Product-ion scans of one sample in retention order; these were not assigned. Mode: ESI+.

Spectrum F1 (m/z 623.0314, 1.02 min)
289.9426 12
331.9531 15
351.9586 16
373.9630 10
393.9690 36
413.9755 21
415.9712 14
455.9860 28
475.9925 36
477.9887 51
540.0057 100
541.0093 18
558.0142 39
623.0330 66

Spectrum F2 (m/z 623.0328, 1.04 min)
331.9528 12
351.9592 9
393.9695 26
413.9780 18
415.9704 13
455.9864 21
457.9818 6
475.9931 25
477.9880 41
478.9860 7
540.0054 100
541.0097 13
558.0164 34
623.0325 93

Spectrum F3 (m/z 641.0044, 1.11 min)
261.0243 7
313.0089 8
344.9268 11
414.9065 7
415.9740 9
479.9948 8
538.0177 15
539.9610 8
540.0037 19
540.0713 8
582.0255 10
602.0270 100
603.0137 19
641.0097 10

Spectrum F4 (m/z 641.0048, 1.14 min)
310.9248 11
314.9324 8
342.9909 12
435.9784 9
458.0014 8
511.1602 8
518.0003 13
582.0323 9
602.0284 100
603.0342 22
619.9609 8

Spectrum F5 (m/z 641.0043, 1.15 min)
181.0783 7
331.2043 5
373.9590 5
420.9366 5
464.8588 5
540.0109 7
562.0048 6
582.0079 5
602.0322 100
603.0414 16
604.0158 8
622.0013 5
637.9535 6
641.0011 9

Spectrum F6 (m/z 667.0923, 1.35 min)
540.0131 18
622.0270 100
623.0331 12

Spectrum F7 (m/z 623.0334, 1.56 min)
289.9393 8
331.9509 14
351.9567 9
393.9669 25
413.9733 16
415.9688 14
455.9824 19
457.9791 6
475.9920 25
477.9864 40
540.0059 100
541.0093 13
558.0162 34
623.0355 95

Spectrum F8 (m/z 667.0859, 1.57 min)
478.0036 5
540.0044 12
558.0221 6
602.0297 6
622.0252 100
623.0261 15

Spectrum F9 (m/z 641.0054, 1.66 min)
393.9750 6
415.9748 6
470.8361 7
520.0003 6
538.0247 9
540.0005 8
582.0311 11
601.9435 10
602.0207 100
603.0212 15
604.0136 6
605.0369 9
622.0383 7
641.0083 6

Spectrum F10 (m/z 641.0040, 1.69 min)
168.0295 6
540.0001 11
581.9682 5
582.0180 9
601.9492 11
602.0173 100
603.0256 15
604.0223 7
638.9995 5

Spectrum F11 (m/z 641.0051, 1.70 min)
123.9955 5
267.9845 5
290.9788 6
327.6851 5
331.9540 5
519.9839 5
540.0065 12
582.0037 12
601.9295 5
602.0228 100
603.0323 17
622.0395 5
637.9267 5
641.0034 6

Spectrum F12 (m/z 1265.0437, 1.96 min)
132.9841 6
167.0243 5
414.9149 6
622.0292 10
644.0112 100
645.0120 17
786.3589 4
864.7146 5

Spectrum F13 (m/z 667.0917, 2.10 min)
477.9602 5
477.9922 9
540.0010 12
541.0025 5
602.0202 11
621.8622 6
621.9297 5
622.0312 100
623.0425 9

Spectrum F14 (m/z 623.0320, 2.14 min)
289.9416 7
331.9494 12
351.9546 8
393.9663 19
413.9727 14
415.9706 16
455.9810 18
457.9811 7
475.9894 22
477.9855 39
540.0017 100
541.0053 12
558.0117 32
623.0287 98

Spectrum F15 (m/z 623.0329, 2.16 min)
289.9422 8
331.9538 12
351.9587 8
393.9699 20
413.9771 13
415.9728 13
455.9905 21
457.9888 7
475.9959 21
477.9943 33
540.0114 99
541.0110 12
558.0215 32
623.0419 100

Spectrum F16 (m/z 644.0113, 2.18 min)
272.9161 6
280.9717 6
371.9676 12
373.9464 8
435.9782 7
479.9808 6
517.9975 12
521.9751 8
542.0030 7
562.0067 7
602.0232 100
603.0181 15
639.9697 9
644.0132 54

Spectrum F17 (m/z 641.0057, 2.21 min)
209.0922 5
301.9856 4
321.0033 4
382.8917 5
442.3389 5
538.0027 5
540.0110 7
582.0170 11
602.0258 100
603.0302 14
622.0302 7
641.0056 5

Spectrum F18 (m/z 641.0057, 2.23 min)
414.9800 4
422.8889 4
518.0054 5
539.9952 7
582.0168 11
602.0236 100
602.9352 5
603.0159 6
640.9979 14

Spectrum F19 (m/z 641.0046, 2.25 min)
246.0496 5
297.9803 5
343.0560 5
413.1213 5
466.0720 5
478.0025 5
517.9937 5
519.9867 6
538.0099 8
582.0123 13
601.9527 10
602.0241 100
603.0339 11
641.0099 15

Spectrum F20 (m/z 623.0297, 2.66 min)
289.9422 7
331.9521 13
351.9571 10
393.9683 20
413.9754 13
415.9701 12
455.9832 20
457.9829 6
475.9908 22
477.9869 35
540.0015 100
541.0041 12
558.0137 31
623.0275 88

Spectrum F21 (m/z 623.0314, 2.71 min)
289.9426 8
331.9532 11
351.9589 8
393.9697 23
413.9764 16
415.9728 16
455.9872 19
457.9829 7
475.9924 24
477.9887 37
540.0056 100
541.0085 14
558.0177 34
623.0322 84

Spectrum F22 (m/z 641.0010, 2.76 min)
348.9947 5
539.9994 4
562.9725 4
582.0179 8
601.9621 7
602.0194 100
603.0209 18
604.1907 5
619.9624 5
637.9731 5
638.1183 4
640.9921 13

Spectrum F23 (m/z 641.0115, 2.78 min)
123.9955 7
319.9874 7
323.1310 6
433.9786 7
442.0775 6
455.9916 7
484.8091 6
499.8198 5
540.0012 6
597.9602 6
602.0177 100
603.0216 11
623.0367 6
637.9472 6

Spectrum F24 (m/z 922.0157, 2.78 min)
219.0106 4
416.9352 3
622.0349 8
644.0475 4
644.0765 5
675.0479 3
677.9764 4
914.8051 4
922.0287 100

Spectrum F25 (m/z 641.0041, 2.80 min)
269.9838 6
351.0107 6
394.9582 5
454.5405 6
455.9846 7
518.0042 8
529.9750 5
540.0040 5
602.0223 100
603.0280 25
604.0345 6
619.9585 5
620.2181 6
641.0049 12

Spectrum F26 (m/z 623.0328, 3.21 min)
289.9427 7
331.9539 13
351.9627 9
393.9716 23
413.9809 14
415.9733 16
455.9893 17
457.9839 7
475.9966 25
477.9931 38
540.0100 100
541.0126 12
558.0222 32
623.0372 99

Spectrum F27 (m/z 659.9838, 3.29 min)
128.0574 6
210.0840 5
225.0421 5
275.1071 5
340.0126 5
457.9241 5
477.9765 6
560.2126 5
582.0223 7
602.0311 19
625.1785 6
638.3504 5
657.3661 100
658.3717 56

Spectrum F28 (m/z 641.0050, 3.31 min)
142.0883 6
156.1029 6
168.0118 8
234.1662 6
267.1711 6
442.0450 5
518.0031 10
533.0791 6
540.0141 6
542.6799 6
582.0045 12
601.9355 10
602.0240 100
603.0298 13

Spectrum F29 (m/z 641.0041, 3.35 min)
280.0659 4
290.9327 6
329.0949 5
360.0282 4
393.9710 6
476.9744 6
478.7227 5
518.0099 4
564.1387 6
602.0184 100
603.0202 13
619.9802 5
622.0283 17
641.0125 11

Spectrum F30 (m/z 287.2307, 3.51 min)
127.1114 14
184.1701 100
185.1722 12

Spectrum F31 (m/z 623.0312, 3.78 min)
289.9412 6
331.9538 11
351.9573 9
393.9695 21
413.9750 14
415.9708 14
455.9869 18
457.9814 6
475.9913 22
477.9871 35
540.0051 100
541.0085 11
558.0159 31
623.0305 88

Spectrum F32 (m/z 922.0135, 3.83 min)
162.0945 3
301.1576 3
454.8837 3
557.9177 3
713.9669 4
720.4276 3
754.5884 4
771.0722 3
783.2806 3
789.9966 3
816.4734 3
900.2790 3
915.4069 3
922.0148 100

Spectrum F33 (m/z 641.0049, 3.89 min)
133.0881 10
162.0559 6
266.1303 6
271.1782 6
281.1263 6
329.1367 5
363.2811 5
398.4641 7
406.9930 5
525.2376 6
583.0138 8
601.8324 6
602.0312 100
603.0415 18

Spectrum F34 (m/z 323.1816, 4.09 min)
95.0865 5
107.0535 4
109.0644 4
125.0963 4
141.0658 11
169.1021 8
184.9932 5
203.1418 11
206.0695 4
219.1734 100
220.1737 8
240.1903 6
275.0316 4
299.0521 4

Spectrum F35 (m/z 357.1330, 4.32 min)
270.1022 14
271.0993 5
280.0903 5
281.0873 5
296.1016 7
297.1103 100
298.1135 12
325.1061 8

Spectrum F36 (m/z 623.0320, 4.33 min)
287.9482 7
289.9439 9
331.9546 15
351.9641 9
393.9714 26
413.9776 18
415.9767 17
455.9884 24
475.9982 26
477.9943 38
540.0107 100
541.0135 15
558.0209 37
623.0378 90

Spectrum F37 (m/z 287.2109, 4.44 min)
121.1017 4
203.1416 18
219.1744 100
220.1783 16

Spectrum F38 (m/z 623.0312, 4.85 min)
289.9442 10
331.9550 13
351.9604 10
393.9712 27
413.9804 17
415.9731 14
455.9914 21
457.9857 7
475.9965 27
477.9910 39
540.0112 100
541.0122 12
558.0236 36
623.0384 89

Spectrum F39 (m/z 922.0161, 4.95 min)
187.0136 4
195.1563 4
245.1253 3
253.1251 4
278.0381 4
301.1422 5
518.2155 4
536.5051 4
643.9738 3
678.0002 4
678.9803 4
758.0181 4
789.9756 4
922.0189 100

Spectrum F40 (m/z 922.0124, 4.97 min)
159.0970 5
168.0712 4
193.0615 4
259.1038 3
271.0394 4
273.0370 3
538.1643 4
593.4347 3
606.9863 4
643.9962 5
672.4264 4
789.9929 5
814.3470 4
922.0142 100

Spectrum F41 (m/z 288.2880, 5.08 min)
102.0947 7
106.0881 54
119.0856 5
120.9646 6
147.0650 7
179.0798 8
183.1713 6
187.0759 6
206.0648 6
265.0942 5
270.2708 9
282.9099 5
288.2891 100

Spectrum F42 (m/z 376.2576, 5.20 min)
208.1442 5
209.1315 26
210.1134 4
218.1284 10
219.1113 4
274.1852 4
275.1761 18
276.1833 4
292.2020 33
293.1863 21
294.1989 4
302.1827 40
303.1872 5
376.2570 100

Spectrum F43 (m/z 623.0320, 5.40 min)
289.9410 7
331.9508 14
351.9585 11
393.9693 26
413.9765 16
415.9706 16
455.9841 22
457.9822 6
475.9936 27
477.9893 42
540.0062 100
541.0095 12
558.0191 33
623.0329 95

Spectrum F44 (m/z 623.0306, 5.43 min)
289.9417 7
331.9523 10
351.9570 10
393.9670 24
413.9740 15
415.9714 14
455.9852 21
457.9791 8
475.9904 25
477.9868 36
540.0042 100
541.0076 12
558.0147 35
623.0309 86

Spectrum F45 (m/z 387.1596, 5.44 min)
136.9208 42
154.9349 23
172.9428 27
190.9538 100
208.9665 29
213.9761 7
264.9212 10
305.1068 15
323.1221 9
341.1313 36
342.1285 10
343.1270 9
344.8798 7
359.1367 13

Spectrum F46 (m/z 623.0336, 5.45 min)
289.9402 8
331.9517 14
351.9574 9
393.9699 25
413.9755 17
415.9703 15
455.9860 23
457.9832 8
475.9923 27
477.9880 47
540.0057 100
541.0079 15
558.0156 39
623.0317 99

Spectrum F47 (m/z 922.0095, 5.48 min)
95.0924 5
187.1491 4
233.1597 5
308.8641 5
311.1272 12
343.1215 5
345.1214 5
351.2353 4
441.3050 4
462.7427 4
471.3086 5
866.0775 4
881.3820 5
922.0176 100

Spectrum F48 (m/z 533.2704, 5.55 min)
147.0405 29
161.1433 31
163.0267 28
166.0560 30
232.1037 33
259.1236 29
299.1773 30
307.1774 35
395.1899 26
466.0681 26
490.1218 28
495.2216 37
515.1792 28
533.2704 100

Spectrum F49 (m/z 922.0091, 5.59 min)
331.2322 4
337.1833 4
359.0121 4
429.8789 5
457.9748 4
540.3250 4
621.9999 5
713.8987 4
738.1801 5
789.9905 6
790.9689 6
922.0174 100

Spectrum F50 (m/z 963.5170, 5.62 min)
140.1071 3
145.1149 4
167.0996 5
193.1250 4
201.1226 3
285.1244 3
330.2454 3
379.2121 3
535.3099 3
536.2939 3
683.3519 3
857.4629 4
927.5305 4
963.5148 100

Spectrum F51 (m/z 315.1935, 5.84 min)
145.0672 8
156.0932 7
167.1076 6
171.0818 10
173.0932 13
185.1291 10
187.1083 100
188.1172 22
199.1089 22
200.1150 9
209.1307 7
213.1239 10
269.1775 10
315.1962 15

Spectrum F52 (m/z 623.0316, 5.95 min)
289.9402 8
331.9534 13
351.9601 9
393.9698 19
395.9642 6
413.9736 14
415.9727 17
455.9864 18
475.9918 23
477.9877 39
540.0048 100
541.0094 11
558.0170 32
623.0324 77

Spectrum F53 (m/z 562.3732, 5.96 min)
104.1063 50
132.1002 48
133.1047 11
178.1060 16
179.1148 12
191.1024 6
220.0526 8
273.0469 6
309.1862 6
315.3096 6
335.1371 6
393.0392 6
399.1855 6
562.3703 100

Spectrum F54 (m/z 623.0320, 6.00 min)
289.9423 6
331.9541 11
351.9609 7
353.9555 8
393.9696 21
413.9762 16
415.9719 11
455.9859 17
475.9941 21
477.9887 42
540.0056 100
541.0094 10
558.0163 35
623.0323 93

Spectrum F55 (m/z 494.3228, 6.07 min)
107.0914 8
111.0774 7
121.0990 14
149.1320 13
177.1569 6
339.2897 100
340.2943 32
371.1749 7
375.2397 10
419.1734 21
420.1649 7
427.1688 8
437.1784 12
438.1980 7

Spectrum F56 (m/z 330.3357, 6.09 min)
98.9834 12
146.1007 5
155.9736 5
161.0091 4
185.1283 4
203.1308 4
212.8999 5
266.0720 4
268.2998 4
268.9158 5
277.0082 4
311.1341 4
312.3281 5
330.3339 100

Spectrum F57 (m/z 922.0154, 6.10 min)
141.0673 5
173.0913 4
258.1609 4
261.1041 5
299.1574 12
311.1324 5
596.3270 5
627.2939 4
683.0383 6
714.6818 4
729.2656 4
758.1628 4
807.4183 4
922.0076 100

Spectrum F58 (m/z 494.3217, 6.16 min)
97.1031 4
109.0973 5
121.0998 6
135.1162 8
151.1522 4
156.0423 5
165.1707 4
230.0717 4
322.3138 13
339.2211 6
339.2871 100
340.2928 24

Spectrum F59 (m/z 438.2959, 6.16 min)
155.0079 4
266.2834 100
267.2866 20
284.2910 19
364.2555 8
420.2915 7

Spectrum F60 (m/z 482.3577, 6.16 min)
104.1068 84
117.0711 8
124.9806 6
124.9997 47
155.9692 6
181.0227 10
184.0719 100
185.0735 9
186.0820 7
194.8544 6
210.9749 6
247.1709 6
401.1632 6
482.3562 26

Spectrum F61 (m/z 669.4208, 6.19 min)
112.0907 2
121.0695 2
184.0730 5
207.1168 2
229.1235 3
229.1599 2
371.1591 3
373.1740 2
484.2455 2
557.2918 2
602.0329 2
610.9675 2
622.0291 15
669.4139 100

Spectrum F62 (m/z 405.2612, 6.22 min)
111.0457 7
134.9924 5
140.9912 4
157.0636 5
178.1064 6
185.1324 6
257.1198 4
279.0100 5
293.1368 5
304.0853 4
309.0627 5
313.9931 4
401.1614 6
405.2582 100

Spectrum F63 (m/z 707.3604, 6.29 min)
143.0871 3
169.0773 3
209.1125 4
257.2617 3
291.0900 3
293.2140 3
331.9388 3
425.1812 3
436.8323 3
451.2650 3
579.9296 3
587.4374 3
644.0057 4
707.3636 100

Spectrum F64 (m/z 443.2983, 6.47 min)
193.8578 4
242.2954 4
245.1449 4
311.2656 4
343.2171 5
347.2005 4
357.1319 3
381.2014 6
383.1851 4
385.1769 25
386.1956 7
391.2098 5
427.2775 4
443.3000 100

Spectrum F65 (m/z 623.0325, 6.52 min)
289.9416 9
331.9539 15
351.9574 8
393.9681 27
413.9761 18
415.9699 14
455.9856 20
457.9805 7
475.9942 24
477.9889 38
540.0063 100
541.0074 11
558.0181 32
623.0338 89

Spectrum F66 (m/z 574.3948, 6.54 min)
104.1088 31
105.1111 9
132.0983 28
234.0956 5
273.1807 6
336.1622 6
380.2563 6
385.1779 13
434.2415 5
457.1970 5
472.3657 6
474.3549 5
513.3704 6
574.3969 100

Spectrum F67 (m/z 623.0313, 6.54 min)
289.9411 6
331.9510 9
351.9574 9
353.9530 5
393.9691 22
413.9740 14
415.9713 13
455.9855 17
475.9937 26
477.9877 37
540.0054 100
541.0076 12
558.0177 36
623.0327 81

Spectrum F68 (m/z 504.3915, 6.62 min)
139.0767 7
141.1286 6
151.1134 8
188.0887 5
209.1874 5
222.0462 6
229.1072 6
231.0924 5
240.1086 5
341.1903 5
341.2715 5
377.8998 6
385.1663 5
504.3872 100

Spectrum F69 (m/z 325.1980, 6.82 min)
181.0162 6
186.2234 48
212.0127 6
223.0938 6
269.1325 36
272.1065 7
283.3268 6
297.1082 6
325.1934 100

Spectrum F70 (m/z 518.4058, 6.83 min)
104.1078 89
105.1134 6
132.1012 32
283.1778 5
287.0940 6
321.1747 5
341.2834 8
441.0277 5
457.7738 7
516.2585 9
518.3997 100

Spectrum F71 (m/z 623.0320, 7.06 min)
289.9411 8
291.9368 7
331.9529 11
351.9593 8
393.9703 25
413.9728 14
415.9716 11
455.9859 18
475.9944 19
477.9889 39
540.0051 98
541.0059 11
558.0140 27
623.0319 100

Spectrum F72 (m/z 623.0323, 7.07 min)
331.9535 12
373.9635 6
393.9684 22
395.9636 6
413.9752 21
415.9707 14
455.9863 25
457.9820 7
475.9911 22
477.9888 34
540.0052 100
541.0069 10
558.0151 27
623.0325 93

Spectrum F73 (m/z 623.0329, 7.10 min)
289.9439 9
331.9527 12
351.9562 9
353.9532 9
393.9709 22
413.9761 15
415.9730 19
455.9853 20
475.9931 22
477.9886 40
540.0079 100
541.0079 13
558.0164 43
623.0320 100

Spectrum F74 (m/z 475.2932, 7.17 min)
175.0097 5
175.0339 5
251.0423 100
252.0039 5
253.0398 7
299.0632 5
306.9966 5
307.1068 56
308.1063 20
325.0926 5
363.1674 41
364.1562 13
364.1827 12
419.2115 6

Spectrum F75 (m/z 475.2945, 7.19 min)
119.9999 8
135.1141 7
147.1182 10
167.1113 5
251.0477 100
252.0488 8
274.1632 8
288.1255 7
307.1071 70
308.1071 14
346.2647 6
363.1678 43
364.1910 19
419.2249 8

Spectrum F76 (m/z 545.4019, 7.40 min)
104.1088 10
113.0625 4
131.9769 4
132.1027 13
143.0751 4
146.1050 4
210.1127 3
237.1031 4
311.1929 4
413.2273 3
417.0522 4
543.3385 4
545.4028 100

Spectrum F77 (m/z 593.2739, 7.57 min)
140.0656 4
161.0581 5
176.0683 5
239.0800 5
245.2278 6
271.0876 6
445.2102 5
473.2274 5
505.2162 6
519.2416 8
533.2584 36
534.2573 10
564.2322 7
593.2709 100

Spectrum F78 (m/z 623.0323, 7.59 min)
331.9513 11
351.9586 10
393.9700 24
413.9751 12
415.9720 13
455.9860 18
457.9850 7
475.9917 24
477.9871 39
478.9880 7
540.0052 97
541.0140 10
558.0187 34
623.0327 100

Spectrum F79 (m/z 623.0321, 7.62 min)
289.9437 10
291.9356 7
331.9517 13
351.9592 13
393.9692 22
413.9761 18
415.9701 17
455.9856 21
475.9907 24
477.9887 40
540.0052 100
541.0085 15
558.0148 31
623.0319 75

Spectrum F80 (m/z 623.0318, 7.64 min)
289.9419 9
331.9515 13
351.9597 8
393.9679 26
395.9648 8
413.9742 16
415.9737 16
455.9884 19
475.9923 26
477.9885 38
540.0061 100
541.0080 12
558.0162 35
623.0308 87

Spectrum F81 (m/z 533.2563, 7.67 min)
131.0845 11
355.0484 6
463.2488 7
476.2166 8
487.2457 9
490.2623 7
500.2232 12
505.2532 7
506.2607 8
515.2439 100
516.2450 25
517.2568 14
531.3848 11
533.2506 70

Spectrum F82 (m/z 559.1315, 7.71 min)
223.0611 7
224.0658 5
225.0562 7
227.0412 7
285.0077 3
287.0081 7
288.0066 4
299.0684 4
300.0597 4
301.0601 9
302.0582 3
357.0705 7
358.0657 5
559.1321 100

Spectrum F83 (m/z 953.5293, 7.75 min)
231.1841 4
256.1752 5
289.0969 5
305.2072 4
324.3131 6
406.1315 6
543.3016 4
556.9489 4
651.3079 9
652.3054 8
677.2674 4
677.3085 7
705.3442 16
953.5216 100

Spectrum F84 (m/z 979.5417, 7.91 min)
331.2216 1
347.0959 1
359.2605 2
405.1346 4
515.2585 2
677.3150 12
678.3250 5
679.3263 2
705.2658 2
705.3466 11
706.3473 4
707.3433 1
817.4869 3
979.5378 100

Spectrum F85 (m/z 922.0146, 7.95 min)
104.0905 6
191.1126 6
203.9406 5
206.1232 6
289.1856 5
335.1267 6
340.7805 5
368.2656 5
385.2238 6
399.1553 5
524.8816 5
559.1432 5
674.0703 5
922.0195 100

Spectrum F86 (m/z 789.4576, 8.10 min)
101.0230 5
106.0716 5
124.9934 6
127.0425 5
151.0137 7
184.0733 27
185.0734 7
243.0870 13
406.7585 7
515.2618 79
516.2680 23
517.2713 7
651.4514 6
789.4560 100

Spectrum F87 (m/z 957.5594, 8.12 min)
137.1015 3
140.0775 3
161.1361 4
334.2493 3
365.1136 4
517.3206 4
593.4083 4
655.3262 3
679.3459 7
680.3424 9
681.3475 8
682.3583 4
795.4586 4
957.5548 100

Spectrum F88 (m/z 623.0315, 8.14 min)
289.9429 8
291.9378 6
331.9535 13
351.9598 10
393.9695 27
413.9774 17
415.9717 16
455.9885 20
475.9929 25
477.9882 33
540.0065 100
541.0090 13
558.0152 34
623.0328 90

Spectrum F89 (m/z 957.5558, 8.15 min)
135.1182 4
189.1207 3
201.0734 3
201.1595 6
209.0060 4
224.0490 3
286.2018 4
310.2510 6
544.3568 4
655.3264 14
656.3345 8
705.3424 4
795.5045 11
957.5555 100

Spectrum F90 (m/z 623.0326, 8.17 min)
289.9417 7
331.9552 11
351.9610 8
393.9698 24
413.9754 16
415.9723 15
455.9849 17
457.9854 7
475.9929 21
477.9886 39
540.0056 100
541.0068 12
558.0148 35
623.0323 81

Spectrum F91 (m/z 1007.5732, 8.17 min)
173.1335 1
295.2386 2
333.2398 1
385.2712 2
543.3067 1
679.3267 2
705.3486 11
706.3499 4
707.3539 2
731.3616 4
732.3765 2
733.3714 1
845.5139 1
1007.5741 100

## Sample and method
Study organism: Coral
Mass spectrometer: Q Exactive
Dataset: Coral Organelles
